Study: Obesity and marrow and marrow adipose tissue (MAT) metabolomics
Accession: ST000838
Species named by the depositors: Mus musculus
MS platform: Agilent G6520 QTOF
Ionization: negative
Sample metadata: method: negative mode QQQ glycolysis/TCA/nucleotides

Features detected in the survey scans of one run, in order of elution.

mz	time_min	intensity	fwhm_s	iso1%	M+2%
168.987	19.08	4.1e2	12	-	-
309.100	19.10	7.6e2	11	-	-
257.820	19.10	4.4e2	8	-	-
440.869	19.10	4.2e2	5	-	-
306.073	19.11	6.9e2	11	-	-
464.265	19.13	7.2e2	14	-	-
255.821	19.13	4.8e2	16	-	-
530.316	19.15	8.1e2	6	-	-
257.924	19.15	7.1e2	7	-	-
253.022	19.15	5.2e2	14	-	-
290.907	19.16	8.9e2	28	-	-
477.267	19.16	5.5e2	9	-	-
388.130	19.16	4.6e2	14	-	-
581.359	19.16	4.5e2	12	-	-
528.296	19.16	3.9e2	16	-	-
235.923	19.18	6.7e2	7	-	-
155.946	19.18	4.1e2	33	-	-
517.284	19.20	7.8e2	31	-	-
282.252	19.20	4.8e2	16	-	-
458.226	19.20	4.0e2	11	-	-
326.026	19.21	6.0e2	11	-	-
490.799	19.21	5.6e2	10	-	-
527.279	19.21	5.3e2	19	-	-
447.263	19.21	4.2e2	14	-	-
471.259	19.21	3.9e2	8	-	-
372.871	19.23	6.1e2	23	-	-
456.830	19.23	4.8e2	6	-	-
697.347	19.23	4.4e2	26	-	-
176.045	19.25	5.0e2	12	-	-
545.291	19.25	3.9e2	7	-	-
313.052	19.26	7.1e2	15	-	-
531.296	19.26	6.1e2	18	-	-
474.256	19.26	6.1e2	24	-	-
388.136	19.26	5.4e2	20	-	-
419.219	19.26	5.4e2	11	-	-
338.896	19.28	8.5e2	49	-	-
434.300	19.28	5.5e2	19	-	-
506.299	19.28	4.8e2	11	-	-
727.354	19.28	3.8e2	12	-	-
191.020	19.30	4.7e2	15	-	-
252.923	19.30	3.8e2	6	-	-
499.282	19.31	7.2e2	21	-	-
408.282	19.31	4.1e2	17	-	-
257.928	19.33	7.9e2	15	-	-
477.271	19.33	5.0e2	17	-	-
397.864	19.35	7.5e2	18	-	-
398.863	19.35	4.6e2	31	-	-
499.277	19.36	5.3e2	8	-	-
456.837	19.36	5.0e2	11	-	-
309.103	19.38	6.8e2	14	-	-
449.289	19.38	6.1e2	13	-	-
326.021	19.38	5.0e2	11	-	-
434.293	19.38	4.8e2	13	-	-
314.904	19.40	7.2e2	10	-	-
119.033	19.40	4.8e2	19	-	-
681.353	19.40	4.6e2	27	-	-
261.058	19.40	4.5e2	12	-	-
663.337	19.40	4.3e2	15	-	-
544.302	19.40	4.1e2	26	-	-
119.036	19.41	6.1e2	9	-	-
250.976	19.41	3.8e2	8	-	-
335.903	19.43	7.9e2	65	-	-
397.868	19.43	5.9e2	8	-	-
176.048	19.43	4.6e2	6	-	-
372.866	19.45	7.8e2	35	-	-
516.297	19.45	5.6e2	9	-	-
362.051	19.45	3.9e2	10	-	-
446.235	19.46	6.3e2	9	-	-
196.906	19.46	4.4e2	9	-	-
136.892	19.48	8.1e2	14	-	-
253.217	19.48	6.6e2	25	-	-
416.269	19.48	5.9e2	35	-	-
532.316	19.48	5.6e2	25	-	-
419.211	19.49	5.6e2	8	-	-
673.340	19.49	4.7e2	20	-	-
235.921	19.51	5.0e2	7	-	-
253.015	19.51	5.0e2	10	-	-
227.203	19.51	4.4e2	12	-	-
421.223	19.51	4.1e2	15	-	-
605.349	19.51	3.9e2	10	-	-
347.044	19.53	8.5e2	10	-	-
430.837	19.53	7.4e2	37	-	-
395.870	19.53	5.8e2	39	-	-
398.860	19.53	4.6e2	11	-	-
248.044	19.53	4.1e2	20	-	-
663.344	19.53	3.9e2	9	-	-
637.338	19.54	6.0e2	29	-	-
502.277	19.54	6.0e2	14	-	-
130.087	19.54	4.7e2	10	-	-
456.832	19.54	4.7e2	10	-	-
458.227	19.54	4.3e2	4	-	-
449.295	19.56	5.8e2	14	-	-
591.335	19.56	4.1e2	18	-	-
168.989	19.58	4.3e2	33	-	-
335.904	19.59	8.9e2	51	-	-
136.936	19.59	6.6e2	30	-	-
435.291	19.59	4.4e2	14	-	-
270.902	19.61	7.7e2	6	-	-
390.254	19.61	4.2e2	27	-	-
330.924	19.63	6.7e2	23	-	-
663.339	19.63	5.6e2	15	-	-
191.019	19.63	5.2e2	18	-	-
546.316	19.63	5.2e2	36	-	-
372.871	19.64	6.8e2	10	-	-
434.301	19.64	5.5e2	7	-	-
447.272	19.64	3.9e2	6	-	-
398.867	19.66	7.0e2	29	-	-
368.886	19.66	5.9e2	44	-	-
326.023	19.66	5.1e2	19	-	-
516.289	19.66	5.1e2	11	-	-
617.343	19.66	4.5e2	16	-	-
485.268	19.68	6.8e2	11	-	-
532.324	19.68	4.6e2	8	-	-
579.328	19.68	4.1e2	12	-	-
136.894	19.68	3.8e2	4	-	-
519.281	19.69	3.7e2	9	-	-
371.870	19.71	7.7e2	48	-	-
499.282	19.71	7.0e2	34	-	-
440.876	19.71	5.8e2	31	-	-
261.058	19.71	4.4e2	8	-	-
544.309	19.71	4.4e2	16	-	-
274.053	19.73	8.2e2	102	-	-
444.867	19.73	5.5e2	52	-	-
289.102	19.73	5.0e2	17	-	-
136.891	19.74	7.2e2	3	-	-
233.061	19.74	7.1e2	5	-	-
136.934	19.74	4.7e2	8	-	-
516.295	19.74	4.3e2	9	-	-
697.346	19.74	4.0e2	11	-	-
276.935	19.74	3.9e2	17	-	-
472.247	19.76	7.1e2	26	-	-
531.302	19.76	6.2e2	15	-	-
637.334	19.76	4.8e2	14	-	-
681.354	19.76	4.1e2	7	-	-
276.931	19.76	3.8e2	11	-	-
288.068	19.76	3.8e2	12	-	-
332.139	19.78	4.3e2	15	-	-
418.229	19.79	8.1e2	61	-	-
249.116	19.79	7.6e2	6	-	-
367.889	19.79	6.1e2	73	-	-
447.266	19.79	4.5e2	14	-	-
435.284	19.79	4.0e2	22	-	-
338.902	19.81	6.4e2	9	-	-
176.046	19.81	5.8e2	11	-	-
119.028	19.81	5.7e2	8	-	-
460.229	19.81	5.2e2	12	-	-
471.262	19.81	4.7e2	11	-	-
506.291	19.81	3.9e2	9	-	-
664.337	19.81	3.9e2	14	-	-
191.023	19.83	5.1e2	10	-	-
517.287	19.84	7.2e2	15	-	-
214.916	19.84	5.8e2	13	-	-
330.918	19.86	6.6e2	8	-	-
259.923	19.86	6.0e2	36	-	-
155.948	19.86	5.7e2	45	-	-
156.945	19.86	4.8e2	33	-	-
434.302	19.88	6.5e2	13	-	-
486.255	19.88	6.4e2	30	-	-
326.020	19.88	4.7e2	8	-	-
665.345	19.88	3.7e2	8	-	-
327.016	19.89	8.8e2	10	-	-
274.050	19.89	6.0e2	9	-	-
681.342	19.89	5.4e2	11	-	-
477.267	19.91	7.5e2	32	-	-
372.871	19.91	6.7e2	41	-	-
449.290	19.91	6.5e2	21	-	-
211.932	19.91	6.0e2	36	-	-
673.336	19.91	5.7e2	35	-	-
347.879	19.91	3.8e2	21	-	-
309.103	19.93	8.6e2	28	-	-
445.242	19.93	8.1e2	32	-	-
502.273	19.93	7.0e2	41	-	-
464.270	19.93	5.9e2	50	-	-
332.915	19.93	4.8e2	10	-	-
260.921	19.93	4.8e2	34	-	-
331.101	19.93	4.6e2	9	-	-
253.017	19.94	6.1e2	7	-	-
341.034	19.94	4.9e2	70	-	-
490.804	19.94	4.9e2	30	-	-
506.304	19.94	4.1e2	5	-	-
199.805	19.96	8.5e2	31	-	-
250.982	19.96	6.4e2	12	-	-
491.275	19.96	6.1e2	33	-	-
605.353	19.96	4.5e2	10	-	-
235.922	19.96	4.1e2	8	-	-
402.996	19.98	6.5e2	67	-	-
257.929	19.98	6.2e2	8	-	-
697.354	19.98	4.2e2	12	-	-
326.024	19.98	4.2e2	10	-	-
284.267	19.99	8.4e2	19	-	-
531.300	19.99	7.0e2	27	-	-
579.333	19.99	5.7e2	47	-	-
500.270	19.99	3.9e2	12	-	-
367.067	19.99	3.9e2	11	-	-
637.343	20.01	8.1e2	17	-	-
272.887	20.01	5.6e2	4	-	-
663.344	20.01	4.9e2	47	-	-
332.141	20.01	4.0e2	10	-	-
546.322	20.03	5.0e2	12	-	-
420.228	20.04	4.4e2	11	-	-
